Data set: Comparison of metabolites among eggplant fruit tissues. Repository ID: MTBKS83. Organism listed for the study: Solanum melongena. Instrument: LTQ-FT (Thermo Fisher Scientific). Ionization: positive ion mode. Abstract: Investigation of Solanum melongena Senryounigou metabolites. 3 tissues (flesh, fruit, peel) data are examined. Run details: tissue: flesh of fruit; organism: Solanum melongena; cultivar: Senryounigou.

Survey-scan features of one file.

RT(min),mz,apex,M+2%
21.73,378.016,2.0e3,-
21.73,405.197,1.2e3,-
21.73,810.828,1.2e3,-
21.73,1140.619,8.4e2,-
21.73,610.247,8.4e2,-
21.73,1123.735,6.1e2,-
21.76,810.461,1.8e3,-
21.76,1124.707,1.2e3,-
21.81,376.028,2.8e3,-
21.81,1101.784,1.9e3,-
21.81,1101.824,1.1e3,-
21.81,611.288,1.1e3,-
21.81,1139.559,5.0e2,-
21.85,378.041,2.2e3,-
21.89,964.456,1.4e3,-
21.89,1102.748,1.2e3,-
21.89,1118.852,1.2e3,-
21.89,188.017,9.6e2,-
21.94,267.236,7.8e2,-
21.94,380.027,7.8e2,-
21.94,189.015,7.4e2,-
21.94,188.018,5.4e2,-
21.98,391.286,2.5e3,-
21.98,1118.552,7.7e2,-
22.02,378.016,1.8e3,-
22.02,380.022,1.1e3,-
22.02,1104.707,9.1e2,-
22.07,568.325,3.0e3,-
22.11,517.145,2.8e3,-
22.11,810.873,2.3e3,-
22.11,810.942,2.1e3,-
22.11,810.393,2.1e3,-
22.11,304.641,1.4e3,-
22.14,1102.582,1.5e3,-
22.14,378.029,1.4e3,-
22.14,610.296,1.4e3,-
22.14,1103.619,1.2e3,-
22.17,540.613,2.6e3,-
22.17,304.638,1.5e3,-
22.17,610.212,1.4e3,-
22.17,810.349,1.3e3,-
22.20,811.465,1.0e3,-
22.20,235.186,8.8e2,-
22.23,376.019,2.0e3,-
22.23,1139.614,8.9e2,-
22.27,810.327,1.5e3,-
22.31,609.267,2.2e3,-
22.31,1101.640,1.2e3,-
22.31,1102.750,8.9e2,-
22.35,1118.776,1.7e3,-
22.35,1101.783,1.5e3,-
22.35,1119.817,1.3e3,-
22.39,380.039,1.1e3,-
22.50,1118.638,1.6e3,-
22.53,523.772,2.5e3,-
22.53,1132.746,2.3e3,-
22.53,381.036,1.8e3,-
22.56,376.019,1.6e3,-
22.59,551.354,2.7e3,-
22.59,249.206,2.3e3,-
22.59,609.228,2.1e3,-
22.62,810.830,2.1e3,-
22.72,1101.575,1.9e3,-
22.72,1118.553,1.4e3,-
22.75,1067.507,2.3e3,-
22.75,1066.532,1.9e3,-
22.75,885.406,1.1e3,-
22.75,739.369,1.0e3,-
22.78,1066.430,2.9e3,-
22.78,343.841,2.9e3,-
22.78,539.628,2.7e3,-
22.78,1031.848,2.5e3,-
22.78,1031.173,2.1e3,-
22.78,343.826,1.8e3,-
22.78,1119.647,1.8e3,-
22.78,1032.829,1.7e3,-
22.78,1031.065,1.6e3,-
22.78,1031.038,1.6e3,-
22.81,1032.747,2.6e3,-
22.81,515.712,2.4e3,-
22.81,1031.906,2.4e3,-
22.81,515.810,2.4e3,-
22.81,1032.119,2.1e3,-
22.81,1066.625,1.9e3,-
22.81,235.173,1.8e3,-
22.81,1033.737,1.8e3,-
22.81,1066.655,1.7e3,-
22.81,515.704,1.7e3,-
22.81,343.857,1.6e3,-
22.81,1031.097,1.6e3,-
22.81,515.828,1.4e3,-
22.84,343.854,2.7e3,-
22.84,236.184,1.8e3,-
22.84,376.032,1.7e3,-
22.84,224.186,1.6e3,-
22.84,886.515,1.6e3,-
22.84,1102.752,1.3e3,-
22.88,376.019,1.9e3,-
22.91,378.016,2.2e3,-
22.91,1101.616,1.8e3,-
